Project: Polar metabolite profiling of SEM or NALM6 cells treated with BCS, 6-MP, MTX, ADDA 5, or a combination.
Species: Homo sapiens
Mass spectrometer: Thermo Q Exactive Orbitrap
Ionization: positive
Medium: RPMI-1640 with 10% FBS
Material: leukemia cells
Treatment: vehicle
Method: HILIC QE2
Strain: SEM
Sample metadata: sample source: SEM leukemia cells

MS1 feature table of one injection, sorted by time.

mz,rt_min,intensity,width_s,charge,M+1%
92.509,1.87,2.6e5,15,-,-
648.628,1.87,2.5e5,42,-,-
738.542,1.87,2.4e5,28,-,-
223.064,1.87,2.3e5,7,-,-
92.732,1.87,2.3e5,12,-,-
78.503,1.87,2.2e5,12,-,-
90.290,1.87,1.8e5,7,-,-
778.537,1.87,1.8e5,10,-,-
88.624,1.87,1.6e5,7,-,-
399.250,1.89,1.2e6,14,1,18
704.524,1.89,1.2e6,16,1,47
354.336,1.89,1.1e6,13,1,22
334.310,1.89,9.3e5,14,-,-
466.175,1.89,6.4e5,13,-,-
449.148,1.89,6.2e5,10,-,-
321.315,1.89,5.8e5,12,-,-
125.000,1.89,5.3e5,19,-,-
392.254,1.89,4.9e5,13,-,-
350.305,1.89,4.1e5,16,-,-
319.299,1.89,3.9e5,12,-,-
726.535,1.89,3.8e5,23,-,-
680.521,1.89,3.8e5,17,-,-
764.520,1.89,3.6e5,19,-,-
87.398,1.89,3.2e5,23,-,-
612.555,1.89,3.0e5,19,-,-
678.505,1.89,3.0e5,19,-,-
89.840,1.89,2.8e5,17,-,-
410.373,1.89,2.8e5,7,-,-
81.393,1.89,2.4e5,23,-,-
764.557,1.89,2.2e5,9,-,-
870.994,1.92,7.9e5,10,1,52
425.011,1.92,7.4e5,12,-,-
438.971,1.92,6.9e5,13,-,-
312.326,1.92,6.3e5,14,-,-
675.542,1.92,5.9e5,19,1,51
401.341,1.92,5.8e5,16,-,-
866.038,1.92,5.7e5,12,-,-
387.193,1.92,5.3e5,12,-,-
731.604,1.92,5.0e5,16,-,-
791.622,1.92,4.8e5,20,-,-
299.161,1.92,4.5e5,9,-,-
690.541,1.92,4.4e5,20,-,-
502.041,1.92,4.1e5,12,-,-
462.967,1.92,4.0e5,7,-,-
256.850,1.92,3.3e5,12,-,-
184.070,1.92,2.8e5,26,-,-
281.174,1.92,2.3e5,16,-,-
412.389,1.92,2.3e5,13,-,-
291.253,1.92,2.2e5,12,-,-
783.603,1.92,2.2e5,17,-,-
326.305,1.92,2.0e5,12,-,-
740.557,1.92,2.0e5,12,-,-
329.005,1.94,1.2e6,14,-,-
209.117,1.94,1.2e6,12,-,-
237.112,1.94,1.0e6,12,-,-
813.681,1.94,9.4e5,29,1,67
255.122,1.94,9.2e5,10,-,-
295.190,1.94,8.9e5,12,-,-
437.373,1.94,7.6e5,13,1,40
378.968,1.94,6.9e5,14,-,-
293.174,1.94,6.6e5,10,-,-
275.112,1.94,6.3e5,12,-,-
84.507,1.94,5.4e5,28,-,-
267.195,1.94,4.6e5,10,-,-
277.180,1.94,4.4e5,9,-,-
98.984,1.94,4.1e5,13,-,-
331.002,1.94,4.1e5,14,-,-
721.556,1.94,3.9e5,22,-,-
306.125,1.94,3.6e5,13,-,-
343.154,1.94,3.4e5,13,-,-
689.558,1.94,3.3e5,22,-,-
449.348,1.94,3.3e5,16,-,-
410.940,1.94,2.6e5,10,-,-
742.573,1.94,2.6e5,28,-,-
78.286,1.94,2.5e5,25,-,-
277.237,1.94,2.5e5,6,-,-
151.096,1.94,2.2e5,13,-,-
360.180,1.94,2.1e5,9,-,-
758.597,1.94,2.1e5,13,-,-
163.112,1.94,2.1e5,33,-,-
115.075,1.94,2.1e5,13,-,-
366.300,1.94,2.0e5,9,-,-
252.997,1.94,2.0e5,9,-,-
271.227,1.94,2.0e5,10,-,-
502.244,1.94,1.8e5,29,-,-
332.149,1.96,1.2e6,13,-,-
193.122,1.96,8.2e5,14,-,-
269.211,1.96,6.2e5,14,-,-
421.317,1.96,5.3e5,14,-,-
277.200,1.96,4.6e5,20,-,-
251.200,1.96,4.4e5,17,-,-
223.169,1.96,3.9e5,13,-,-
251.000,1.96,3.7e5,14,-,-
293.195,1.96,3.6e5,9,-,-
255.195,1.96,3.4e5,15,-,-
294.206,1.96,3.2e5,19,-,-
439.353,1.96,3.1e5,12,-,-
376.096,1.96,3.0e5,10,-,-
370.331,1.96,2.9e5,14,-,-
294.227,1.96,2.8e5,7,-,-
